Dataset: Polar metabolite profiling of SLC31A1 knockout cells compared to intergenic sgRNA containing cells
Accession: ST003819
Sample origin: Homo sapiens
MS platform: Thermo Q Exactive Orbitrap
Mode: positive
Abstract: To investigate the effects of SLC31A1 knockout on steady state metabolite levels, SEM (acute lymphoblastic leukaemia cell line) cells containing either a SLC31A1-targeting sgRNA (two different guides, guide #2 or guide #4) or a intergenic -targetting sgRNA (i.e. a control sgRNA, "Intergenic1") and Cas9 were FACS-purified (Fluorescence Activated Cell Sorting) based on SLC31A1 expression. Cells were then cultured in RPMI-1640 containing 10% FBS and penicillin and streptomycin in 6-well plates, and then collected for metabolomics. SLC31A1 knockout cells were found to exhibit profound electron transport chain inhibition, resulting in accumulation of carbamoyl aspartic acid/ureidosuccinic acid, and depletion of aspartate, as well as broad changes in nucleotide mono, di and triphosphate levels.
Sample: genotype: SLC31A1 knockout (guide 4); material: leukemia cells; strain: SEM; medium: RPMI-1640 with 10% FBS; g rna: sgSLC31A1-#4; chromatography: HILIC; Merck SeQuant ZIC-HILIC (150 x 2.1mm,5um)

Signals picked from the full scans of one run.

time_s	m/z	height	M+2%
63	124.087	5.0e6	-
91	904.589	3.2e6	-
92	790.559	3.9e6	44
94	768.550	4.3e6	-
94	674.285	2.4e6	-
94	654.331	2.3e6	-
95	391.284	2.0e7	-
95	808.583	1.8e7	-
95	834.598	1.0e7	-
95	149.023	1.0e7	-
95	832.584	9.5e6	-
95	768.587	2.7e6	-
95	780.550	2.7e6	-
96	787.602	2.6e7	-
96	758.567	2.0e7	-
96	810.598	1.9e7	-
96	784.582	1.0e7	-
96	782.567	9.3e6	-
96	806.568	9.0e6	-
96	794.602	4.2e6	-
96	84.508	3.7e6	-
96	105.033	3.2e6	-
96	87.399	2.6e6	-
97	184.073	6.6e6	-
97	836.610	5.0e6	-
97	744.552	3.8e6	-
97	730.537	3.5e6	-
97	769.554	2.2e6	-
98	105.033	1.3e7	-
98	772.582	3.7e6	-
98	796.618	3.6e6	-
99	732.552	2.9e7	-
99	759.570	9.6e6	-
99	718.572	3.9e6	-
99	774.597	3.6e6	-
99	399.250	2.8e6	-
99	744.588	2.6e6	-
101	163.075	1.5e8	-
101	760.582	7.5e7	15
101	786.598	5.2e7	-
101	343.153	4.0e7	3
101	788.613	3.8e7	-
101	360.180	1.4e7	3
101	812.613	7.7e6	-
101	706.536	6.8e6	13
101	814.629	4.1e6	-
101	772.618	2.4e6	-
102	703.573	1.8e7	12
102	746.567	8.0e6	-
102	746.604	6.5e6	-
103	376.259	1.6e7	4
103	77.038	4.3e6	-
103	149.052	3.5e6	-
104	393.285	2.2e7	-
104	124.087	1.1e7	-
104	790.620	5.0e6	-
104	85.076	3.3e6	-
104	752.556	3.1e6	-
104	763.596	2.6e6	-
104	98.071	2.5e6	-
104	774.634	2.5e6	-
104	352.159	2.3e6	-
105	118.065	5.6e7	-
105	530.287	3.1e6	-
105	470.068	2.3e6	-
106	149.060	7.6e8	-
106	315.122	2.0e8	2
106	332.149	1.1e8	2
106	105.033	2.5e7	-
106	442.037	1.7e7	8
106	474.009	8.3e6	12
106	207.174	2.3e6	-
106	233.153	2.2e6	-
107	205.159	5.5e6	-
109	260.164	4.3e6	-
109	149.012	2.3e6	-
110	149.066	6.0e6	-
110	149.067	5.8e6	-
110	149.064	5.6e6	-
110	311.185	4.4e6	-
110	119.068	3.8e6	-
110	265.180	2.7e6	-
112	239.128	8.8e6	-
113	337.104	3.0e6	-
113	228.196	2.4e6	-
115	264.078	7.4e6	32
118	211.096	1.1e7	-
119	160.043	1.7e7	4
120	335.105	1.7e7	-
120	176.071	1.0e7	-
126	226.180	8.4e6	-
126	244.190	3.2e6	-
129	459.067	1.5e7	9
133	124.087	7.6e6	-
135	192.159	2.1e7	-
135	239.149	6.8e6	6
135	222.031	5.0e6	35
135	445.052	2.5e6	-
136	153.102	7.8e6	-
136	137.071	4.5e6	-
136	239.139	4.1e6	-
136	155.081	2.2e6	-
141	195.123	8.4e6	-
142	213.087	4.0e6	-
142	149.071	3.6e6	-
143	212.095	1.7e7	7
143	114.091	4.1e6	-
143	141.066	3.5e6	-
144	139.087	6.9e6	-
146	124.087	4.2e6	-
146	121.076	3.2e6	-
146	154.050	2.3e6	-
148	167.081	1.1e8	-
148	149.071	1.0e7	2
149	168.065	4.1e6	-
149	181.026	2.4e6	-
152	172.133	4.2e6	-
156	125.071	1.6e7	-
156	185.092	1.2e7	-
158	151.087	2.3e6	-
158	251.102	2.2e6	-
159	95.060	5.2e6	-
161	151.096	4.1e6	-
163	198.076	5.4e6	-
164	157.097	3.8e6	-
164	140.034	3.2e6	-
165	187.060	3.7e7	1
167	155.081	9.4e7	-
167	197.092	6.8e6	-
167	171.076	2.8e6	-
167	109.076	2.6e6	-
167	111.055	2.4e6	-
169	171.113	8.7e6	-
170	169.097	3.0e7	-
172	83.060	1.3e7	-
172	138.055	5.6e6	-
172	157.061	4.3e6	-
173	182.092	2.8e6	-
175	83.060	2.0e7	-
175	140.071	2.3e6	-
177	221.055	8.8e6	-
178	137.071	6.4e7	-
178	212.055	1.4e7	-
178	178.097	3.7e6	-
178	233.059	2.5e6	-
179	155.081	5.1e8	-
179	196.060	3.9e6	-
179	156.079	3.5e6	-
179	179.081	2.7e6	-
180	228.086	6.0e6	-
180	159.076	4.8e6	-
180	191.081	2.8e6	-
181	123.055	1.1e7	-
181	209.092	6.8e6	-
185	227.102	4.5e6	-
186	199.108	5.1e6	-
186	184.060	4.1e6	-
186	104.071	3.0e6	-
186	187.108	2.4e6	-
186	281.113	2.3e6	-
187	168.065	6.6e6	-
187	324.064	6.6e6	-
188	124.087	8.4e6	-
188	167.081	7.1e6	-
188	417.020	5.0e6	9
188	120.065	3.1e6	-
190	141.066	2.5e7	-
190	149.071	4.4e6	-
190	180.065	2.2e6	-
196	113.071	4.5e7	-
196	126.055	1.5e7	-
196	149.071	8.1e6	-
196	146.081	4.9e6	-
196	95.060	4.8e6	-
196	190.097	2.7e6	-
197	198.076	3.1e6	-
197	88.076	2.7e6	-
199	167.081	1.8e7	-
199	187.071	4.0e6	-
200	183.076	3.9e6	-
202	201.087	6.5e6	-
203	217.070	7.4e6	-
204	137.071	2.2e7	-
204	121.076	1.2e7	-
204	124.087	5.0e6	-
204	185.099	2.8e6	-
204	208.108	2.2e6	-
205	139.087	1.7e7	-
205	289.091	5.2e6	-
205	118.086	3.7e6	-
205	311.073	2.3e6	-
207	127.039	8.1e6	-
208	118.086	3.9e6	-
209	207.074	6.6e6	-
209	343.130	6.0e6	-
209	208.081	5.0e6	-
210	185.092	7.3e8	1
210	167.081	7.6e7	-
212	149.071	2.7e7	-
212	185.083	5.9e6	-
